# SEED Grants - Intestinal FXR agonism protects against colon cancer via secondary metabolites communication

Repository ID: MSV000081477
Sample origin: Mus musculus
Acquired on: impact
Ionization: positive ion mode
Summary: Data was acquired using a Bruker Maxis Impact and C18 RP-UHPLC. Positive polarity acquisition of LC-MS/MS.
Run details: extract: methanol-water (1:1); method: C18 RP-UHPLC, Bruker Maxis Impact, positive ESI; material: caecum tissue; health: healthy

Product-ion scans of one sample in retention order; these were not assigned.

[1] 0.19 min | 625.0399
[477.987, 7]  [540.007, 15]  [558.016, 5]  [622.029, 100]
[623.032, 34]

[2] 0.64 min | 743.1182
[105.071, 11]  [122.095, 5]  [622.031, 100]  [623.032, 13]

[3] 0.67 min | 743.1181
[105.071, 13]  [122.097, 7]  [622.028, 100]  [623.034, 12]

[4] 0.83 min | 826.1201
[188.070, 29]  [205.096, 9]  [622.029, 100]  [623.031, 15]

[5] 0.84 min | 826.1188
[188.070, 29]  [189.074, 4]  [205.097, 7]  [622.029, 100]
[623.032, 12]

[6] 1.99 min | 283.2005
[107.087, 5]  [151.088, 6]  [165.105, 4]  [213.124, 13]
[220.105, 4]  [221.165, 20]  [222.170, 15]  [223.182, 4]
[272.108, 4]  [283.201, 100]

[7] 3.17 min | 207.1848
[95.062, 13]  [137.107, 100]  [138.109, 12]  [207.184, 40]

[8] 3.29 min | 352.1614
[120.081, 15]  [140.144, 7]  [144.084, 5]  [146.061, 100]
[147.062, 7]  [159.093, 5]  [175.084, 5]  [188.071, 24]
[220.083, 11]  [350.192, 4]

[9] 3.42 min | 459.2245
[112.113, 28]  [144.080, 12]  [158.099, 10]  [185.106, 100]
[186.110, 16]  [213.102, 23]  [298.190, 40]  [308.068, 11]
[323.088, 19]  [351.086, 16]

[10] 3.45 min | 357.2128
[99.043, 17]  [123.118, 21]  [139.128, 13]  [145.051, 33]
[159.066, 76]  [159.092, 14]  [166.087, 14]  [202.106, 68]
[216.121, 100]  [245.146, 15]

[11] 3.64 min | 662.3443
[136.076, 24]  [187.108, 100]  [188.111, 12]  [201.122, 50]
[229.118, 40]  [288.148, 11]  [295.093, 12]  [304.125, 13]
[407.220, 12]  [532.238, 16]

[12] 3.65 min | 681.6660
[159.087, 13]  [215.138, 11]  [217.134, 14]  [295.093, 13]
[353.099, 100]  [354.099, 14]  [477.983, 12]  [540.008, 11]
[622.028, 87]  [623.039, 13]
